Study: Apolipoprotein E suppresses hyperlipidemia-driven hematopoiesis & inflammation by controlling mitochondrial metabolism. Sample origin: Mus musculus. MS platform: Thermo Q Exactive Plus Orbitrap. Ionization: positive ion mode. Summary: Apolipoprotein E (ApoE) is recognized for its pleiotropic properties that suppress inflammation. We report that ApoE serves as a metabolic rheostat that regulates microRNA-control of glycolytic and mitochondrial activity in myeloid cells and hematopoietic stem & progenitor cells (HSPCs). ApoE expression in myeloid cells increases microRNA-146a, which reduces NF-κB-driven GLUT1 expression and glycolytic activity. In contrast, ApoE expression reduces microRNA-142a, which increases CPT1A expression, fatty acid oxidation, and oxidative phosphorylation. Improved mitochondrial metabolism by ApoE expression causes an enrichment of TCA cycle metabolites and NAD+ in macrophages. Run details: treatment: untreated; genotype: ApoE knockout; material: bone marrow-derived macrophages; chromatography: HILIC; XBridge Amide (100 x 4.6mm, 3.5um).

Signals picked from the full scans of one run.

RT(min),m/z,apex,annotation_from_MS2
2.68,120.966,1.4e6,
2.85,721.506,1.8e6,
2.91,654.331,4.5e7,
2.91,886.399,1.3e7,
2.91,536.166,9.8e6,
2.91,886.557,7.9e6,
2.91,680.479,7.8e6,
2.91,884.542,6.3e6,
2.91,888.572,4.7e6,
2.91,869.370,3.6e6,
2.91,637.303,3.0e6,
2.91,628.194,2.4e6,
2.91,695.357,2.2e6,
2.91,72.703,1.9e6,
2.91,663.453,1.8e6,
2.91,885.366,1.8e6,
2.91,610.183,1.5e6,
2.91,675.260,1.4e6,
2.93,450.321,5.4e6,
2.93,860.542,5.2e6,
2.93,391.284,4.8e6,
2.93,862.557,4.4e6,
2.93,838.557,3.3e6,
2.93,478.353,2.9e6,
2.93,840.572,2.0e6,
2.93,864.572,1.8e6,
2.93,554.176,1.7e6,
2.93,836.542,1.4e6,
2.96,422.290,8.2e6,C24H40NO5+
2.96,452.337,2.1e6,
2.96,405.263,1.7e6,
2.96,443.219,1.7e6,
2.96,420.332,1.6e6,
2.99,424.306,3.4e6,
2.99,407.279,2.9e6,
2.99,394.259,2.8e6,
2.99,402.321,2.6e6,
2.99,127.112,1.6e6,
2.99,386.326,1.5e6,
2.99,356.316,1.3e6,
3.02,338.342,2.2e7,
3.02,228.196,8.3e6,
3.02,675.675,6.7e6,
3.02,226.180,6.6e6,
3.02,244.191,5.2e6,
3.02,366.227,4.7e6,
3.02,323.294,2.8e6,
3.02,437.206,2.8e6,
3.02,314.269,2.3e6,
3.02,502.317,1.8e6,
3.02,209.154,1.7e6,
3.02,457.304,1.7e6,
3.02,404.337,1.6e6,
3.02,149.023,1.6e6,
3.02,349.201,1.5e6,
3.02,297.242,1.3e6,
3.02,387.311,1.2e6,
3.04,399.250,3.6e7,Tri(butoxyethyl)phosphate; C18H39O7P [M+H]+
3.04,414.215,1.5e7,
3.04,434.312,8.2e6,
3.04,398.241,5.7e6,
3.04,286.238,5.3e6,
3.04,269.211,3.5e6,
3.04,789.466,3.4e6,
3.04,351.217,2.8e6,
3.04,773.492,2.3e6,
3.04,421.234,1.9e6,
3.04,368.243,1.9e6,
3.04,300.253,1.7e6,
3.04,354.337,1.6e6,
3.04,438.285,1.4e6,
3.04,336.326,1.3e6,
3.07,393.286,1.5e8,
3.07,376.259,2.0e7,
3.07,768.536,1.2e7,
3.07,350.326,6.7e6,
3.07,272.222,4.1e6,
3.07,354.285,3.6e6,
3.07,401.341,3.1e6,
3.07,255.196,3.0e6,
3.07,452.394,2.3e6,
3.07,364.342,2.2e6,
3.07,408.368,2.0e6,
3.07,466.410,1.4e6,
3.07,510.436,1.2e6,
3.07,371.256,1.2e6,
3.10,336.311,7.6e6,
3.10,438.379,3.2e6,
3.10,394.352,2.9e6,
3.10,380.337,2.9e6,
3.10,496.421,2.0e6,
3.10,258.207,1.7e6,
3.10,540.447,1.6e6,
3.10,356.279,1.6e6,
3.10,348.311,1.4e6,
3.10,357.240,1.4e6,
3.10,459.308,1.3e6,
3.13,444.332,9.2e6,
3.13,509.288,5.9e6,
3.13,400.305,4.5e6,
3.13,424.363,4.1e6,
3.13,465.261,3.6e6,
3.13,322.295,3.1e6,
3.13,482.405,3.0e6,
3.13,493.313,2.9e6,
3.13,334.295,2.7e6,
3.13,489.319,2.3e6,
3.13,382.316,2.2e6,
3.13,449.287,2.0e6,
3.13,547.361,1.8e6,
3.13,503.335,1.6e6,
3.13,241.180,1.6e6,
3.13,445.293,1.5e6,
3.13,584.473,1.3e6,
3.15,432.238,1.8e7,
3.15,488.358,1.2e7,
3.15,324.274,1.2e7,
3.15,553.314,7.7e6,
3.15,320.279,5.0e6,
3.15,453.167,4.5e6,
3.15,332.279,4.5e6,
3.15,307.248,4.4e6,
3.15,468.389,4.1e6,
3.15,473.265,3.9e6,
3.15,308.279,3.8e6,
3.15,512.416,3.5e6,
3.15,345.204,3.0e6,
3.15,526.431,2.4e6,
3.15,329.230,2.1e6,
3.15,570.457,2.0e6,
3.15,533.346,2.0e6,
3.15,537.340,1.9e6,
3.15,577.372,1.9e6,
3.15,303.253,1.8e6,
3.15,319.284,1.6e6,
3.15,591.386,1.3e6,
3.15,339.289,1.3e6,
3.18,576.410,1.8e7,
3.18,532.385,1.6e7,
3.18,597.340,9.6e6,
3.18,306.264,6.3e6,
3.18,294.227,4.5e6,
3.18,415.211,3.6e6,
3.18,302.233,3.4e6,
3.18,556.441,3.0e6,
3.18,600.468,2.4e6,
3.18,289.237,2.4e6,
3.18,285.206,2.1e6,
3.18,285.094,2.0e6,
3.18,581.365,1.9e6,
3.18,621.398,1.7e6,
3.18,350.290,1.6e6,
3.18,249.206,1.5e6,
3.18,338.254,1.4e6,
3.18,266.233,1.4e6,
3.18,327.193,1.3e6,
3.18,614.483,1.3e6,
3.18,198.185,1.2e6,
3.21,404.207,7.9e7,C22H30NO6+
3.21,425.136,2.2e7,
3.21,387.180,1.9e7,
3.21,83.060,1.9e7,
3.21,620.436,1.5e7,
3.21,664.462,1.2e7,
3.21,445.233,1.2e7,
3.21,368.264,8.5e6,
3.21,641.365,8.3e6,
3.21,685.391,5.9e6,
3.21,409.162,4.8e6,
3.21,387.193,4.3e6,
3.21,288.217,3.2e6,
3.21,305.269,2.8e6,
3.21,324.202,2.4e6,
3.21,373.220,2.1e6,
3.21,271.191,2.0e6,
3.21,258.170,1.9e6,
3.21,625.391,1.8e6,
3.21,644.493,1.8e6,
3.21,688.519,1.5e6,
3.21,283.167,1.4e6,
3.21,292.248,1.3e6,
3.21,811.307,1.3e6,
3.24,310.222,2.0e7,
3.24,293.196,1.0e7,C14H29O6+
3.24,708.488,8.1e6,
3.24,752.513,5.3e6,
3.24,729.417,4.1e6,
3.24,291.253,3.7e6,
3.24,228.196,3.2e6,
3.24,773.443,2.8e6,
3.26,331.152,4.9e6,
3.26,315.178,3.2e6,
3.26,796.540,2.8e6,
3.26,817.469,1.3e6,
3.29,501.289,1.8e6,
3.29,840.565,1.3e6,
3.32,324.238,1.5e6,
3.35,316.212,3.8e6,
3.35,254.160,1.3e6,
3.37,384.295,2.7e6,
3.37,389.251,2.6e6,
3.37,420.201,1.5e6,
3.37,298.222,1.3e6,
3.40,224.186,4.2e6,
3.40,207.159,4.1e6,
3.40,266.196,3.3e6,
3.40,249.170,3.3e6,
3.40,271.152,2.3e6,
3.40,287.125,2.1e6,
3.40,212.164,1.5e6,
3.40,245.115,1.3e6,
3.46,240.180,5.0e7,
3.46,326.253,2.8e7,
3.46,331.209,2.5e7,
3.46,309.227,2.1e7,
3.46,347.183,1.7e7,
3.46,261.110,8.2e6,
3.46,223.154,3.1e6,
3.46,245.136,2.3e6,
3.46,485.358,2.3e6,
3.46,282.191,2.0e6,
3.46,243.183,1.8e6,
3.46,521.335,1.6e6,
3.49,83.060,1.9e7,
3.49,64.016,3.5e6,
3.49,144.982,2.0e6,
3.51,251.185,2.0e8,
3.51,273.167,8.7e7,
3.51,289.141,5.5e7,
3.51,268.212,2.6e7,
3.51,132.102,2.3e6,
3.54,251.180,3.1e6,
3.54,214.180,1.8e6,
3.57,854.567,2.7e6,
3.57,884.614,1.8e6,
3.57,882.598,1.2e6,
3.60,794.604,7.2e7,PC O-38:5; C46H84NO7P [M+H]+
3.60,792.589,1.2e7,
3.60,820.619,1.0e7,
3.60,818.604,7.4e6,
3.60,822.635,7.4e6,
3.60,832.586,6.9e6,
3.60,858.598,5.1e6,
3.60,856.583,4.4e6,
3.60,830.569,4.1e6,
3.60,790.573,2.6e6,
3.60,88.287,1.6e6,
3.60,90.065,1.5e6,
3.60,816.587,1.3e6,
3.62,766.573,1.9e7,
3.62,836.613,1.4e7,
3.62,834.600,1.4e7,
3.62,838.628,6.1e6,
3.62,780.588,3.8e6,
3.62,782.600,1.9e6,
3.62,88.400,1.5e6,
3.62,822.598,1.2e6,
3.65,768.588,6.5e7,PC O-36:4; C44H82NO7P [M+H]+
3.65,808.584,6.2e7,
3.65,810.599,6.1e7,PC 38:4; C46H84NO8P [M+H]+
3.65,806.569,1.7e7,
3.65,85.398,2.7e6,
3.65,89.842,2.5e6,
3.65,804.553,1.5e6,
3.65,778.572,1.4e6,
3.65,85.396,1.3e6,
3.65,85.510,1.3e6,
3.65,89.953,1.2e6,
3.68,782.568,9.6e7,
3.68,780.552,9.9e6,
3.68,740.558,4.7e6,
3.68,237.170,3.5e6,
3.68,796.582,3.4e6,
3.68,231.099,3.3e6,
3.68,754.572,3.2e6,
3.68,87.063,1.9e6,
3.68,772.619,1.6e6,
3.68,820.524,1.4e6,
3.71,786.599,3.3e7,PC 36:2; C44H84NO8P [M+H]+
3.71,193.144,7.7e6,
3.71,750.542,5.5e6,
3.71,746.605,4.6e6,
3.71,210.170,4.3e6,
3.71,752.557,4.0e6,
3.71,215.125,3.1e6,
3.71,744.589,3.0e6,
3.71,748.526,2.0e6,
3.71,86.950,1.6e6,
3.71,84.507,1.3e6,
3.73,760.583,7.5e7,PC 34:1; C42H82NO8P [M+H]+
3.73,758.568,3.0e7,PC 34:2; C42H80NO8P [M+H]+
3.73,724.527,1.0e7,
3.73,768.552,4.8e6,
3.73,718.573,4.4e6,
3.73,756.552,4.1e6,
3.73,754.536,3.5e6,
3.73,772.583,2.9e6,
3.73,774.598,2.0e6,
3.73,792.552,1.4e6,
3.73,84.620,1.3e6,
3.76,732.553,5.2e7,
3.76,746.568,8.0e6,
3.76,730.538,6.4e6,
3.76,326.378,4.7e6,
3.76,466.175,3.1e6,
3.76,712.527,2.8e6,
3.76,384.253,2.7e6,
3.76,826.595,2.7e6,
3.76,744.553,2.1e6,
3.76,81.394,2.1e6,
3.76,824.581,2.0e6,
3.76,766.536,1.7e6,
3.79,360.362,1.1e7,
3.79,706.537,6.4e6,
3.79,226.165,4.8e6,
3.79,209.138,4.1e6,
3.79,704.522,3.0e6,
3.79,350.269,2.6e6,
3.79,718.537,2.6e6,
3.79,798.565,2.0e6,
3.79,868.640,1.9e6,
3.79,720.552,1.8e6,
3.82,332.331,2.8e7,C23H42N+
3.82,302.233,3.8e6,
3.82,478.322,3.5e6,
3.82,219.174,2.9e6,
3.82,323.162,2.0e6,
3.82,223.154,1.8e6,
3.82,286.310,1.6e6,
3.90,496.340,1.1e7,LPC 16:0; C24H50NO7P [M+H]+
3.90,524.372,8.1e6,LPC 18:0; C26H54NO7P [M+H]+
3.90,335.106,1.8e6,
3.90,522.356,1.8e6,
3.90,400.342,1.3e6,
3.90,502.293,1.3e6,
4.01,79.990,1.7e6,
4.01,105.042,1.5e6,
4.10,165.051,1.4e6,
4.12,217.104,6.3e6,
4.12,233.078,1.9e6,
4.15,83.060,1.3e7,
4.18,130.159,1.7e6,
4.18,192.159,1.3e6,
4.18,261.131,1.2e6,
4.21,81.045,5.1e6,
4.21,344.227,1.5e6,
4.29,195.123,2.7e7,
4.29,212.149,8.6e6,
4.29,256.175,5.8e6,
4.29,144.982,4.4e6,
4.29,239.149,4.1e6,
4.29,132.102,2.6e6,
4.29,122.081,2.6e6,
4.29,300.201,2.3e6,
4.29,298.096,1.5e6,5'-methylthioadenosine; C11H15N5O3S [M+H]+
4.32,151.096,7.2e6,
4.32,123.055,6.4e6,C6H7N2O+
4.32,168.123,4.6e6,
4.32,173.078,2.8e6,
4.32,189.052,1.3e6,
4.41,81.045,5.9e6,
4.43,101.071,2.3e6,
4.52,83.060,1.7e7,
4.52,81.045,6.2e6,
4.52,90.055,1.4e6,
4.52,139.915,1.3e6,
4.72,83.060,1.6e7,
4.72,95.060,1.8e6,
4.81,81.045,6.1e6,
4.84,123.055,1.5e6,
4.98,79.990,3.4e6,
5.01,105.042,3.0e6,
5.12,170.081,5.2e6,
5.24,170.081,7.9e6,
5.24,79.990,4.4e6,
5.30,79.990,3.4e6,
5.33,105.042,3.6e6,
5.33,64.016,3.4e6,
5.44,208.154,3.3e6,
5.50,64.016,3.4e6,
5.53,496.339,1.4e6,
5.55,83.060,1.4e7,
5.58,105.042,3.5e6,
5.58,120.966,1.3e6,
5.64,64.016,3.3e6,
5.70,202.180,2.0e7,
5.70,171.149,1.9e6,
5.92,83.060,1.0e7,
6.27,79.990,2.3e6,
6.33,83.060,8.9e6,
6.50,83.060,1.0e7,
6.50,105.042,3.1e6,
6.50,79.990,2.9e6,
6.53,64.016,3.8e6,
6.56,222.055,1.4e6,
6.67,114.066,9.5e6,
6.75,181.028,3.6e6,
6.75,165.051,1.7e6,
6.84,158.154,4.3e6,
6.84,132.102,2.2e6,
